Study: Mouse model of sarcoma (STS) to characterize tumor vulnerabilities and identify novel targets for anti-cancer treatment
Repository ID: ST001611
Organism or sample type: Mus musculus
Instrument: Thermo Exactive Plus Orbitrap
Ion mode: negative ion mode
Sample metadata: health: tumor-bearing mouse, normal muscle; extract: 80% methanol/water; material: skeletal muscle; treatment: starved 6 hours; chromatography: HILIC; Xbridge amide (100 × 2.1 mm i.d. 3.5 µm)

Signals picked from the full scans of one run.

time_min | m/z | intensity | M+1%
8.43 | 274.178 | 3.2e5 | -
8.45 | 261.097 | 6.5e5 | 10
8.45 | 232.071 | 5.3e5 | -
8.45 | 503.162 | 4.9e5 | 18
8.45 | 563.184 | 3.5e5 | 22
8.53 | 203.104 | 1.0e6 | 9
8.67 | 665.217 | 9.5e5 | 28
8.75 | 174.993 | 5.2e5 | 5
8.89 | 236.861 | 7.4e5 | -
8.89 | 192.958 | 4.5e5 | -
8.89 | 278.929 | 3.4e5 | -
8.89 | 334.839 | 3.3e5 | -
8.91 | 114.980 | 1.2e6 | -
8.91 | 350.870 | 6.7e5 | -
8.91 | 252.893 | 6.0e5 | -
8.91 | 448.847 | 4.1e5 | -
8.93 | 330.880 | 7.0e5 | 6
8.93 | 194.947 | 5.5e5 | -
8.93 | 546.823 | 3.5e5 | -
8.95 | 408.912 | 6.5e6 | -
8.95 | 310.935 | 4.4e6 | -
8.95 | 588.835 | 2.7e6 | 14
8.95 | 312.933 | 1.0e6 | 8
8.95 | 550.877 | 7.1e5 | -
8.95 | 452.902 | 6.4e5 | 13
8.97 | 506.888 | 4.1e6 | -
8.97 | 786.794 | 1.5e6 | -
8.97 | 604.866 | 1.2e6 | -
8.97 | 158.995 | 1.1e6 | -
8.97 | 338.930 | 8.4e5 | -
8.97 | 434.948 | 7.7e5 | -
8.97 | 532.925 | 4.5e5 | 13
8.99 | 436.907 | 7.6e5 | 11
8.99 | 156.999 | 3.8e5 | -
8.99 | 632.863 | 3.5e5 | 18
8.99 | 630.905 | 3.3e5 | 23
8.99 | 846.834 | 3.2e5 | 26
9.01 | 142.975 | 1.5e6 | 4
9.01 | 356.941 | 5.2e5 | 11
9.03 | 352.945 | 3.6e7 | 10
9.03 | 450.922 | 2.8e7 | 11
9.03 | 254.968 | 1.6e7 | 7
9.03 | 548.898 | 1.3e7 | 14
9.03 | 646.878 | 8.6e6 | 16
9.03 | 744.856 | 3.9e6 | 18
9.03 | 842.836 | 2.1e6 | 20
9.03 | 980.748 | 1.2e6 | 36
9.03 | 940.814 | 1.0e6 | 29
9.03 | 606.863 | 8.7e5 | 14
9.03 | 454.919 | 8.0e5 | 13
9.03 | 552.896 | 7.9e5 | 14
9.03 | 650.876 | 5.7e5 | 20
9.03 | 736.801 | 4.4e5 | -
9.03 | 788.792 | 3.2e5 | 18
9.05 | 156.991 | 1.3e8 | 5
9.05 | 686.815 | 3.3e6 | 21
9.05 | 784.793 | 2.4e6 | 29
9.05 | 882.770 | 1.8e6 | 30
9.05 | 508.886 | 1.7e6 | 11
9.05 | 409.915 | 6.1e5 | -
9.05 | 748.856 | 4.9e5 | -
9.05 | 534.883 | 4.7e5 | -
9.05 | 690.815 | 3.6e5 | -
9.05 | 840.761 | 3.1e5 | 21
9.07 | 507.892 | 5.2e5 | -
9.12 | 410.910 | 1.9e6 | -
9.12 | 114.980 | 1.3e6 | 3
9.12 | 742.781 | 4.0e5 | -
9.12 | 648.857 | 3.8e5 | 15
9.14 | 428.857 | 4.8e5 | -
9.14 | 644.803 | 4.4e5 | -
9.16 | 490.857 | 1.9e6 | 11
9.18 | 294.903 | 3.6e6 | 5
9.18 | 392.881 | 3.2e6 | 8
9.18 | 158.970 | 1.6e6 | 4
9.18 | 114.980 | 1.3e6 | 3
9.18 | 212.957 | 8.3e5 | 4
9.18 | 448.847 | 6.1e5 | 8
9.18 | 546.823 | 3.8e5 | 10
9.20 | 350.870 | 8.7e5 | 5
9.22 | 252.893 | 7.0e5 | -
9.22 | 236.861 | 5.3e5 | -
9.22 | 192.958 | 4.4e5 | -
9.22 | 334.839 | 3.3e5 | -
9.24 | 154.062 | 1.4e6 | 7
9.24 | 174.992 | 3.7e5 | -
9.26 | 278.929 | 1.9e6 | 6
9.26 | 336.971 | 1.4e6 | 9
9.26 | 376.907 | 1.1e6 | -
9.26 | 392.938 | 9.3e5 | 10
9.26 | 294.961 | 8.5e5 | -
9.26 | 236.919 | 5.2e5 | -
9.26 | 334.896 | 4.6e5 | -
9.26 | 474.884 | 4.3e5 | -
9.26 | 490.915 | 3.6e5 | -
9.28 | 262.955 | 2.3e6 | 5
9.28 | 238.994 | 1.5e6 | 7
9.28 | 418.975 | 1.1e6 | 10
9.28 | 376.964 | 1.1e6 | -
9.28 | 360.933 | 1.1e6 | -
9.28 | 442.936 | 7.2e5 | -
9.28 | 220.945 | 5.5e5 | -
9.28 | 196.983 | 5.0e5 | -
9.28 | 318.922 | 4.2e5 | -
9.28 | 458.910 | 4.1e5 | -
9.28 | 474.941 | 3.8e5 | -
9.28 | 540.912 | 3.1e5 | -
9.30 | 344.959 | 1.6e6 | 9
9.30 | 278.987 | 1.0e6 | 8
9.30 | 500.977 | 6.9e5 | 12
9.30 | 458.967 | 6.2e5 | 13
9.30 | 524.938 | 5.0e5 | -
9.30 | 302.948 | 4.7e5 | -
9.30 | 384.951 | 3.8e5 | -
9.32 | 403.001 | 4.2e6 | 11
9.32 | 320.997 | 3.9e6 | 9
9.32 | 360.990 | 2.1e6 | 9
9.32 | 442.993 | 1.3e6 | 13
9.32 | 426.962 | 1.3e6 | 10
9.32 | 582.981 | 4.4e5 | 17
9.32 | 606.942 | 4.4e5 | 18
9.32 | 466.954 | 3.8e5 | 13
9.34 | 141.017 | 1.4e8 | 5
9.34 | 305.023 | 2.5e7 | 9
9.34 | 223.020 | 1.8e7 | 6
9.34 | 263.013 | 4.4e6 | 7
9.34 | 181.009 | 4.3e6 | -
9.34 | 485.003 | 2.7e6 | 13
9.34 | 567.007 | 1.7e6 | 16
9.34 | 508.964 | 1.1e6 | 15
9.34 | 590.969 | 1.0e6 | 20
9.34 | 373.011 | 8.8e5 | 11
9.34 | 649.012 | 8.6e5 | 22
9.34 | 291.008 | 7.9e5 | -
9.34 | 524.996 | 6.6e5 | 14
9.34 | 672.973 | 6.1e5 | 21
9.34 | 178.973 | 5.6e5 | -
9.34 | 731.016 | 5.4e5 | 22
9.34 | 209.004 | 4.4e5 | -
9.34 | 548.957 | 4.4e5 | 18
9.34 | 630.963 | 4.3e5 | 20
9.34 | 754.980 | 3.8e5 | 23
9.36 | 387.027 | 1.6e7 | 12
9.36 | 345.016 | 7.5e6 | 9
9.36 | 469.030 | 6.9e6 | 14
9.36 | 410.988 | 3.6e6 | 11
9.36 | 427.019 | 3.0e6 | 11
9.36 | 551.032 | 3.0e6 | 15
9.36 | 492.991 | 2.1e6 | 13
9.36 | 127.001 | 2.1e6 | 4
9.36 | 574.995 | 1.6e6 | 17
9.36 | 509.022 | 1.3e6 | 15
9.36 | 633.038 | 1.3e6 | 19
9.36 | 656.999 | 8.7e5 | 19
9.36 | 715.042 | 6.1e5 | 24
9.36 | 739.003 | 5.4e5 | 18
9.36 | 614.989 | 5.2e5 | 21
9.36 | 455.014 | 3.9e5 | -
9.38 | 450.980 | 8.4e5 | 9
9.38 | 532.983 | 7.2e5 | 16
9.38 | 282.958 | 7.0e5 | -
9.38 | 364.961 | 4.2e5 | 10
9.38 | 680.962 | 3.6e5 | 18
9.38 | 591.026 | 3.1e5 | 15
9.40 | 328.985 | 3.6e6 | 8
9.40 | 368.977 | 1.1e6 | 8
9.42 | 246.981 | 4.6e6 | 6
9.44 | 286.974 | 1.1e6 | 6
9.48 | 204.971 | 1.2e6 | 4
9.50 | 176.984 | 6.8e5 | 3
9.50 | 270.943 | 3.6e5 | 5
9.52 | 154.062 | 1.2e6 | 8
9.59 | 156.991 | 1.8e6 | -
9.71 | 124.007 | 3.3e5 | -
9.81 | 134.047 | 6.1e5 | 5
10.63 | 145.098 | 6.3e6 | 0
10.65 | 146.102 | 4.2e5 | 2
10.72 | 131.083 | 1.0e6 | 5
10.74 | 173.104 | 2.6e6 | 6
